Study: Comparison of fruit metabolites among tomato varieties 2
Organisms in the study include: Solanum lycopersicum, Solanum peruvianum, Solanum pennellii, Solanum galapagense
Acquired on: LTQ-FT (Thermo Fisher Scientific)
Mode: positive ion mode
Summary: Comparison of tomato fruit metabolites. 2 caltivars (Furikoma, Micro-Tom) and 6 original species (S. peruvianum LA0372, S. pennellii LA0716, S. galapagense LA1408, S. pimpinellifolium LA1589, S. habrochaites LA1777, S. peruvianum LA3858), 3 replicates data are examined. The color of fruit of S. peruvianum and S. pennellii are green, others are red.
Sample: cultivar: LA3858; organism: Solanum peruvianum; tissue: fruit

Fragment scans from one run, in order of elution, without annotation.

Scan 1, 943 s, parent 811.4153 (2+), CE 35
mz <- c(736.932, 680.240, 788.522, 1165.506, 681.087, 666.548, 722.918, 793.686, 728.062, 737.955, 1166.661, 995.234, 1222.551, 1164.562, 1221.463, 1066.412, 1065.322, 665.911, 794.490, 801.937, 1223.558, 691.346)
intensity <- c(100.0, 35.1, 13.7, 13.5, 11.2, 9.6, 9.4, 5.6, 5.1, 5.1, 5.0, 4.5, 4.4, 4.2, 3.8, 3.7, 3.4, 2.8, 2.8, 2.7, 2.7, 2.1)

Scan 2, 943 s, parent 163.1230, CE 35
mz <- c(145.166, 135.175, 131.104, 101.077, 127.121, 122.080, 121.144, 119.049, 117.122, 91.099, 72.999)
intensity <- c(100.0, 20.3, 11.0, 9.6, 9.2, 7.7, 7.0, 5.5, 4.1, 3.5, 2.7)

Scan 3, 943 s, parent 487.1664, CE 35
mz <- c(163.079, 325.078, 469.166, 411.731, 449.784, 471.814, 371.373, 432.664, 475.862, 450.995, 460.996, 246.885, 181.173, 437.390, 475.090, 386.965, 341.170, 317.254, 398.366, 478.366, 273.066, 472.468)
intensity <- c(100.0, 61.8, 25.9, 24.8, 20.6, 19.7, 14.6, 14.4, 13.9, 13.4, 13.4, 11.9, 11.9, 11.0, 10.7, 10.7, 10.4, 10.0, 9.7, 9.3, 8.5, 8.3)

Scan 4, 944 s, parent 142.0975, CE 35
mz <- c(97.947, 114.093, 96.124, 100.125, 101.098, 73.061, 139.182, 71.080, 74.907, 82.075)
intensity <- c(100.0, 47.1, 20.1, 16.2, 12.2, 3.2, 2.8, 2.6, 2.3, 2.3)

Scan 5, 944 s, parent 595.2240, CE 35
mz <- c(434.249, 383.221, 577.124, 397.050, 463.185, 565.638, 537.818, 551.683, 498.389, 432.766, 513.823, 523.784, 550.779, 533.506, 509.453, 337.312, 195.216, 431.153, 415.222, 399.347, 559.109, 548.142)
intensity <- c(100.0, 40.8, 24.3, 19.6, 19.0, 16.2, 13.7, 12.1, 11.6, 10.7, 10.4, 10.4, 10.1, 9.8, 9.8, 9.3, 9.3, 9.0, 8.7, 8.5, 8.4, 7.9)

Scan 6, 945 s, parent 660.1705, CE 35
mz <- c(264.078, 531.023, 585.150, 393.128, 468.077, 339.043, 236.073, 207.122, 642.191, 513.097, 208.171, 347.183, 322.199, 427.972, 365.018, 297.160, 423.076, 404.873, 643.273, 219.088, 274.096, 450.258)
intensity <- c(100.0, 58.4, 56.4, 36.7, 18.4, 11.8, 10.0, 8.0, 7.3, 5.5, 4.9, 4.6, 4.1, 4.0, 4.0, 3.7, 3.6, 3.5, 3.3, 2.6, 2.5, 2.2)

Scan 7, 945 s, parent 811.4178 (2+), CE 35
mz <- c(736.855, 680.228, 737.524, 1165.524, 788.562, 666.158, 681.018, 722.766, 1164.445, 1222.497, 1066.595, 793.592, 1166.635, 802.225, 995.596, 666.951, 723.526, 727.822, 794.360, 1221.520, 728.504, 308.248)
intensity <- c(100.0, 43.7, 24.6, 21.2, 21.1, 14.9, 14.7, 12.5, 9.1, 8.7, 8.2, 7.0, 6.0, 4.9, 4.9, 4.7, 4.1, 4.0, 3.5, 3.5, 3.4, 2.6)

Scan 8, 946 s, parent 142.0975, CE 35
mz <- c(98.051, 124.090, 96.990, 132.970, 133.978, 82.104)
intensity <- c(100.0, 38.8, 7.3, 6.4, 3.8, 3.1)

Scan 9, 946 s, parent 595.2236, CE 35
mz <- c(434.285, 383.257, 577.199, 397.221, 583.072, 415.225, 563.089, 568.892, 586.112, 462.954, 433.257, 513.824, 368.253, 550.158, 557.378, 565.687, 524.360, 578.054, 422.503, 348.308, 545.679, 457.144)
intensity <- c(100.0, 82.4, 75.3, 55.3, 46.7, 43.6, 38.6, 27.0, 23.4, 19.3, 16.6, 16.4, 14.8, 14.6, 14.4, 14.4, 13.8, 13.3, 12.1, 11.6, 11.5, 11.1)

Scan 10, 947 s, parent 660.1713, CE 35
mz <- c(264.120, 585.126, 531.119, 393.075, 468.144, 236.117, 339.143, 207.081, 642.146, 208.113, 513.112, 297.080, 347.115, 274.222, 428.080, 322.118, 211.233, 404.932, 365.196, 199.117, 193.072, 219.184)
intensity <- c(100.0, 54.4, 44.3, 34.7, 19.1, 11.1, 9.7, 7.9, 7.7, 5.3, 4.8, 4.3, 4.2, 3.8, 3.6, 3.3, 3.0, 3.0, 2.7, 2.7, 2.4, 2.4)

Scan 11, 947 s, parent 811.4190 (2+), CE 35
mz <- c(737.105, 680.239, 1165.522, 736.370, 666.421, 788.337, 680.979, 722.768, 793.676, 1222.504, 1066.430, 1164.512, 789.011, 1166.504, 723.510, 1065.426, 727.797, 1221.485, 728.481, 995.457, 794.596, 994.421)
intensity <- c(100.0, 42.6, 15.7, 15.4, 14.9, 12.8, 12.2, 10.4, 8.8, 8.6, 7.5, 7.5, 6.3, 5.9, 5.4, 5.2, 4.1, 3.8, 3.6, 3.1, 2.6, 2.5)

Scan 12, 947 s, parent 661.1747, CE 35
mz <- c(263.999, 586.191, 265.122, 532.162, 394.110, 469.042, 531.282, 393.077, 585.300, 207.141, 468.148, 236.143, 643.139, 339.035, 208.087, 514.157, 237.150, 340.003, 322.138, 429.137, 644.189, 298.191)
intensity <- c(100.0, 94.5, 87.2, 56.8, 46.1, 30.1, 26.0, 23.7, 13.2, 12.5, 11.9, 11.6, 11.1, 10.6, 10.1, 9.5, 8.1, 7.5, 6.0, 5.8, 5.6, 5.6)

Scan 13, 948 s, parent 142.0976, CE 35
mz <- c(98.017, 124.137, 60.066, 100.114, 114.045, 125.137, 112.079)
intensity <- c(100.0, 35.3, 17.0, 13.1, 11.3, 6.5, 6.1)

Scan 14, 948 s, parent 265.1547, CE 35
mz <- c(248.118, 177.099, 206.144, 115.138, 152.128, 223.266)
intensity <- c(100.0, 85.0, 18.2, 10.0, 7.3, 2.0)

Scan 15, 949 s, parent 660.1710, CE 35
mz <- c(264.114, 585.206, 531.115, 393.101, 468.009, 339.029, 236.147, 642.074, 207.079, 347.142, 512.999, 643.176, 274.166, 423.065, 297.056, 322.013, 428.095, 208.070, 404.996, 567.153)
intensity <- c(100.0, 51.4, 44.9, 37.7, 19.9, 10.7, 9.1, 8.6, 8.3, 5.2, 4.7, 4.4, 4.0, 3.6, 3.3, 3.3, 3.2, 3.2, 2.8, 2.7)

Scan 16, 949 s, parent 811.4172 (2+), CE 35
mz <- c(736.915, 680.240, 788.536, 1165.550, 666.203, 681.012, 722.777, 793.768, 1164.537, 1222.453, 728.041, 1066.508, 1166.528, 723.513, 737.916, 995.350, 801.958, 1065.618, 308.248, 666.989, 671.343)
intensity <- c(100.0, 35.6, 19.2, 14.5, 10.9, 9.2, 9.0, 6.9, 6.2, 6.0, 5.7, 4.8, 4.5, 4.2, 4.1, 3.6, 2.9, 2.9, 2.6, 2.5, 2.2)

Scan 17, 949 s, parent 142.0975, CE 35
mz <- c(98.026, 124.119, 60.072, 101.089)
intensity <- c(100.0, 43.1, 14.2, 3.1)

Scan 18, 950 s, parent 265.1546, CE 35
mz <- c(248.164, 177.096, 206.096, 114.143, 115.107, 152.123, 256.069)
intensity <- c(100.0, 87.7, 21.9, 13.3, 9.7, 8.7, 2.4)

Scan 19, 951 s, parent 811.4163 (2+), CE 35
mz <- c(736.938, 680.241, 1165.564, 788.547, 722.958, 666.410, 680.941, 1164.540, 1222.530, 794.017, 1066.464, 1065.512, 793.285, 1166.593, 737.979, 801.857, 728.604, 995.526, 456.175, 667.222, 780.474, 665.705)
intensity <- c(100.0, 32.2, 16.5, 16.5, 12.3, 9.2, 9.2, 6.8, 5.7, 5.2, 5.0, 4.0, 3.9, 3.8, 3.6, 2.9, 2.8, 2.7, 2.4, 2.4, 2.3, 2.1)

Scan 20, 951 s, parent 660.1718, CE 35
mz <- c(264.121, 585.123, 531.055, 393.144, 468.073, 642.045, 207.065, 236.060, 339.186, 297.105, 208.095, 513.009, 643.102, 347.118, 422.976, 274.072, 365.080, 322.125, 428.091, 405.038)
intensity <- c(100.0, 53.1, 44.1, 28.8, 18.1, 9.8, 9.0, 8.3, 7.7, 5.6, 5.4, 4.9, 4.8, 3.8, 3.3, 3.3, 3.1, 3.1, 2.9, 2.3)

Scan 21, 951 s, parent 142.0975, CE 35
mz <- c(98.018, 124.147, 125.095, 96.092, 100.112, 83.002, 97.130, 133.151, 112.026)
intensity <- c(100.0, 69.2, 24.3, 13.8, 10.9, 9.3, 8.1, 4.0, 2.4)

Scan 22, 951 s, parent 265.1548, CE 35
mz <- c(248.153, 177.090, 206.104, 114.077, 152.062, 98.131, 256.043, 247.123)
intensity <- c(100.0, 79.5, 22.3, 15.2, 9.7, 2.6, 2.4, 2.0)

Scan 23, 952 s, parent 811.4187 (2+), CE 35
mz <- c(736.817, 680.574, 737.530, 788.324, 1165.566, 723.016, 679.854, 666.509, 793.686, 1222.589, 789.056, 728.094, 1164.468, 1066.426, 802.180, 794.501, 1166.531, 665.825, 994.344, 1065.373, 995.404, 1221.437)
intensity <- c(100.0, 44.2, 23.0, 17.2, 16.5, 15.9, 9.6, 9.6, 9.6, 8.5, 7.2, 6.7, 6.7, 5.5, 4.3, 4.2, 3.9, 3.7, 3.2, 3.1, 2.4, 2.2)

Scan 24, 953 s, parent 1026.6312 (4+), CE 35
mz <- c(1324.335, 1004.390, 1008.395, 989.046, 1009.256, 993.852, 1010.234, 1116.810, 994.799, 922.388, 977.314, 1318.901, 1002.689, 1312.748, 1291.548, 1294.834, 1316.150, 1006.645, 1011.211, 938.616, 963.278, 925.728)
intensity <- c(100.0, 91.3, 53.3, 46.2, 38.5, 32.5, 26.7, 25.6, 25.5, 24.2, 23.6, 23.3, 22.2, 21.5, 20.8, 19.9, 19.8, 19.4, 17.8, 17.5, 17.5, 17.1)

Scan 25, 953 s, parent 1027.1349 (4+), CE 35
mz <- c(1324.523, 1318.733, 1006.678, 1008.902, 1312.544, 1010.902, 1004.536, 994.392, 993.635, 1330.863, 984.779, 980.514, 989.481, 1284.968, 1002.107, 1117.423, 1307.428, 1123.185, 1308.385, 1111.240, 1116.776, 986.510)
intensity <- c(100.0, 95.3, 60.7, 47.8, 40.6, 36.3, 31.7, 31.4, 30.4, 26.3, 23.5, 22.9, 19.8, 19.5, 18.0, 17.0, 16.6, 16.4, 15.2, 14.9, 14.9, 14.1)

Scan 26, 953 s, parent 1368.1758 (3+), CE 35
mz <- c(1344.831, 1347.433, 1324.178, 1350.789, 1350.146, 1316.995, 1318.168, 1683.414, 1296.871, 1320.390, 1533.788, 1273.023, 1339.228, 1341.557, 1308.548, 1279.936, 1318.846, 1905.726, 1275.945, 1782.951, 1291.770, 1554.638)
intensity <- c(100.0, 69.9, 60.4, 38.7, 38.0, 33.6, 30.2, 25.7, 24.9, 24.7, 23.7, 23.6, 23.4, 23.3, 22.0, 21.9, 21.7, 20.9, 20.3, 20.2, 19.2, 18.2)

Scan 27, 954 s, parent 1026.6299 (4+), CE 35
mz <- c(993.649, 1324.391, 1300.877, 1008.591, 1122.789, 1010.514, 1004.577, 1000.077, 989.010, 967.013, 1313.633, 1318.544, 985.021, 998.174, 1006.659, 1325.143, 1009.241, 1280.939, 1262.492, 1290.765, 983.845, 1282.338)
intensity <- c(100.0, 99.8, 46.3, 44.3, 42.7, 42.4, 42.0, 41.4, 36.8, 36.5, 34.1, 34.0, 31.9, 28.6, 27.2, 26.6, 26.4, 24.7, 24.7, 23.8, 23.4, 22.7)

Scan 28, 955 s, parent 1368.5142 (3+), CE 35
mz <- c(1344.588, 1341.156, 1338.949, 1347.480, 1324.191, 1351.311, 1590.231, 1312.535, 1302.379, 1342.130, 1253.154, 1281.785, 1297.925, 1289.522, 1284.260, 1307.962, 1348.568, 1343.511, 1317.920, 1350.188, 1292.020, 1270.863)
intensity <- c(100.0, 77.9, 72.7, 66.7, 40.7, 38.6, 33.9, 32.8, 32.5, 28.7, 28.3, 28.3, 28.0, 24.4, 23.2, 22.4, 21.2, 20.2, 20.2, 20.0, 19.2, 18.5)

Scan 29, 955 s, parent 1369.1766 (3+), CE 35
mz <- c(1345.356, 1350.847, 1318.513, 1312.960, 1347.925, 1324.509, 1341.816, 1288.997, 1344.621, 1346.999, 1291.795, 1339.394, 1330.738, 1712.513, 1308.404, 1306.667, 1303.312, 1302.186, 1703.741, 1335.735, 1333.381, 1325.121)
intensity <- c(100.0, 83.7, 47.6, 47.1, 41.5, 37.5, 35.9, 34.0, 30.9, 20.2, 19.2, 18.9, 18.2, 18.0, 16.8, 16.4, 16.3, 15.3, 15.1, 14.9, 14.7, 14.2)

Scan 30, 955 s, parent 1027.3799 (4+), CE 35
mz <- c(1324.800, 1318.793, 1009.527, 993.949, 1010.943, 1312.932, 989.420, 1331.149, 998.551, 1008.894, 1006.682, 1319.481, 1307.093, 1004.809, 982.036, 978.911, 1007.545, 1000.370, 1301.981, 980.773, 994.875, 1314.987)
intensity <- c(100.0, 60.8, 55.5, 42.1, 39.4, 31.6, 30.9, 30.5, 29.1, 27.3, 26.8, 24.4, 21.3, 19.9, 18.6, 18.5, 15.8, 15.2, 14.2, 14.0, 13.8, 13.7)
